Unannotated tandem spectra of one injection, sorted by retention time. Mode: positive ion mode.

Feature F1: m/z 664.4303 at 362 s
123.080 <0.208>
319.213 <0.200>
362.149 <0.217>
365.135 <1.000>
366.137 <0.617>
367.135 <0.233>
367.232 <0.242>
405.343 <0.200>
490.294 <0.200>
647.426 <0.767>

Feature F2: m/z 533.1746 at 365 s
105.032 <0.208>
163.073 <0.108>
362.126 <1.000>
363.128 <0.145>
364.122 <0.029>
381.098 <0.071>
399.109 <0.117>
503.135 <0.145>
504.138 <0.042>
521.145 <0.029>

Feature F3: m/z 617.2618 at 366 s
105.033 <0.688>
159.121 <0.812>
163.070 <1.000>
215.024 <0.781>
225.095 <0.688>
267.009 <0.781>
277.178 <0.750>
345.123 <0.719>
368.659 <0.812>
381.123 <0.719>

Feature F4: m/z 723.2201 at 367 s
211.074 <0.017>
281.135 <0.015>
328.234 <0.016>
379.152 <0.018>
381.108 <1.000>
382.112 <0.239>
383.107 <0.105>
383.239 <0.023>
384.107 <0.035>
553.755 <0.017>

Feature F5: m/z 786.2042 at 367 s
99.076 <0.079>
105.031 <0.166>
163.072 <0.107>
179.001 <0.079>
340.068 <0.144>
444.094 <0.764>
445.094 <0.275>
462.105 <1.000>
463.114 <0.207>
485.105 <0.085>

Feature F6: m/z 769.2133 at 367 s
105.032 <0.163>
160.988 <0.144>
163.073 <0.281>
197.008 <0.122>
399.112 <0.115>
427.104 <1.000>
428.105 <0.449>
429.113 <0.120>
430.110 <0.109>
445.112 <0.342>

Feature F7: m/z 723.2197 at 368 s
109.061 <0.023>
123.113 <0.017>
381.108 <1.000>
382.109 <0.239>
383.110 <0.130>
384.108 <0.040>
460.682 <0.018>
555.300 <0.018>
556.289 <0.018>
720.489 <0.018>

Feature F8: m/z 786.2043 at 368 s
105.032 <0.279>
160.988 <0.157>
163.072 <0.313>
179.000 <0.164>
197.009 <0.233>
227.125 <0.136>
444.093 <1.000>
445.097 <0.150>
462.106 <0.941>
463.111 <0.369>

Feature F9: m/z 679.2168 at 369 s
319.195 <0.026>
337.102 <0.382>
337.204 <0.058>
338.104 <0.105>
338.201 <0.018>
363.822 <0.014>
365.133 <1.000>
366.136 <0.159>
367.141 <0.033>
452.250 <0.016>

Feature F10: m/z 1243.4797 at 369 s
441.276 <0.672>
824.397 <0.500>
943.434 <0.625>
1003.451 <0.641>
1004.477 <0.500>
1074.147 <0.484>
1123.495 <0.719>
1124.510 <0.531>
1183.517 <1.000>
1184.507 <0.547>

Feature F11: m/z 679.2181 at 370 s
319.193 <0.022>
320.233 <0.011>
337.103 <0.547>
338.106 <0.109>
339.104 <0.014>
365.133 <1.000>
366.136 <0.284>
367.137 <0.054>
479.205 <0.011>

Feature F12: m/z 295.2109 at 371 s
105.067 <0.105>
149.127 <0.152>
151.111 <0.265>
161.131 <0.110>
171.116 <0.105>
175.141 <0.105>
241.190 <0.202>
249.215 <0.238>
277.215 <1.000>
278.222 <0.152>

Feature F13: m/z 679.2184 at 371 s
105.074 <0.023>
163.074 <0.033>
261.171 <0.019>
337.102 <0.429>
338.106 <0.129>
365.133 <1.000>
366.137 <0.191>
367.137 <0.036>
601.317 <0.020>
663.440 <0.021>

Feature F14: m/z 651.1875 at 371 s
156.110 <0.054>
195.111 <0.045>
307.183 <0.047>
337.103 <1.000>
338.105 <0.185>
362.197 <0.050>
435.077 <0.050>
461.941 <0.047>
504.789 <0.052>
649.451 <0.052>

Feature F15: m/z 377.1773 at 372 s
149.036 <0.063>
151.059 <0.049>
164.079 <0.054>
247.234 <0.051>
257.065 <0.063>
275.209 <0.058>
297.238 <1.000>
298.241 <0.178>
299.245 <0.122>
333.060 <0.061>

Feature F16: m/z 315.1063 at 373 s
105.032 <0.286>
111.116 <0.071>
139.068 <0.071>
139.147 <0.080>
149.057 <1.000>
150.061 <0.333>
185.153 <0.074>
221.228 <0.110>
263.235 <0.092>
313.158 <0.119>

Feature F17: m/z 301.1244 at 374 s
106.034 <0.600>
113.059 <0.500>
177.094 <1.000>
217.080 <0.650>
245.075 <0.525>
265.147 <0.550>
267.161 <0.675>
275.143 <0.550>
275.242 <0.575>
285.095 <0.575>

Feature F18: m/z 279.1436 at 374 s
121.025 <0.231>
121.099 <0.044>
147.117 <0.048>
149.022 <1.000>
150.026 <0.156>
167.032 <0.072>
221.234 <0.048>
223.098 <0.046>
245.225 <0.069>
263.234 <0.074>

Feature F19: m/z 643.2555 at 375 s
120.062 <0.087>
173.098 <0.100>
195.114 <0.094>
249.142 <0.084>
365.135 <1.000>
366.136 <0.548>
367.146 <0.103>
428.093 <0.081>
466.156 <0.084>
595.249 <0.087>

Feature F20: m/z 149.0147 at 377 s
93.030 <0.197>
105.031 <0.576>
106.034 <0.167>
121.026 <1.000>
121.104 <0.167>
142.128 <0.189>

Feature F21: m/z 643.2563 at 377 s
105.027 <0.037>
105.069 <0.032>
149.054 <0.036>
193.159 <0.033>
281.942 <0.035>
283.202 <0.033>
365.132 <1.000>
366.138 <0.340>
367.137 <0.117>
561.360 <0.032>

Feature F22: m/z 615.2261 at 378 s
161.098 <0.096>
229.155 <0.089>
321.107 <0.083>
337.103 <1.000>
338.106 <0.489>
375.223 <0.079>
379.134 <0.079>
465.165 <0.086>
583.409 <0.079>
585.545 <0.079>

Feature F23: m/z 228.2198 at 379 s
105.032 <0.462>
128.949 <0.481>
135.120 <0.500>
137.996 <0.577>
143.992 <0.462>
153.098 <0.538>
176.971 <0.635>
186.954 <0.789>
209.149 <1.000>
221.145 <0.481>

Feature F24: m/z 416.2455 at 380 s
133.085 <0.074>
149.019 <0.052>
151.095 <0.260>
237.221 <0.052>
319.282 <1.000>
320.286 <0.272>
321.295 <0.052>
383.303 <0.054>
397.291 <0.052>
399.305 <0.052>

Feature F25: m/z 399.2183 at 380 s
113.136 <0.083>
134.087 <0.083>
151.094 <1.000>
152.099 <0.113>
169.194 <0.199>
171.101 <0.083>
307.166 <0.090>
319.280 <0.997>
320.284 <0.120>
397.291 <0.186>

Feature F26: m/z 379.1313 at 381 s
155.069 <0.719>
177.110 <0.594>
195.118 <0.719>
218.963 <0.625>
317.202 <0.719>
321.241 <0.625>
337.677 <1.000>
339.111 <0.781>
377.236 <0.594>

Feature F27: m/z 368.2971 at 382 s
105.068 <0.082>
106.085 <0.663>
141.089 <0.088>
243.098 <0.112>
306.880 <0.095>
307.262 <0.133>
309.131 <0.099>
327.195 <0.095>
345.209 <0.136>
366.135 <1.000>

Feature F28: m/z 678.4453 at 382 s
337.102 <0.442>
338.103 <0.188>
353.132 <0.038>
365.134 <1.000>
366.136 <0.334>
367.140 <0.064>
379.146 <0.044>
661.444 <0.048>
662.458 <0.087>
675.387 <0.050>

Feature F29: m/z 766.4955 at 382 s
157.048 <0.433>
177.118 <0.373>
247.202 <0.343>
257.141 <0.343>
291.227 <0.418>
349.202 <0.388>
388.259 <0.358>
443.195 <0.358>
476.203 <0.462>
749.505 <1.000>

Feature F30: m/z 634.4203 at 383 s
133.084 <0.152>
265.163 <0.157>
291.225 <0.233>
337.101 <1.000>
338.104 <0.294>
429.217 <0.152>
491.284 <0.223>
617.423 <0.543>
618.425 <0.233>
619.408 <0.157>

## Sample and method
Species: Homo sapiens
MS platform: maXis
This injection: material: skin swab
Data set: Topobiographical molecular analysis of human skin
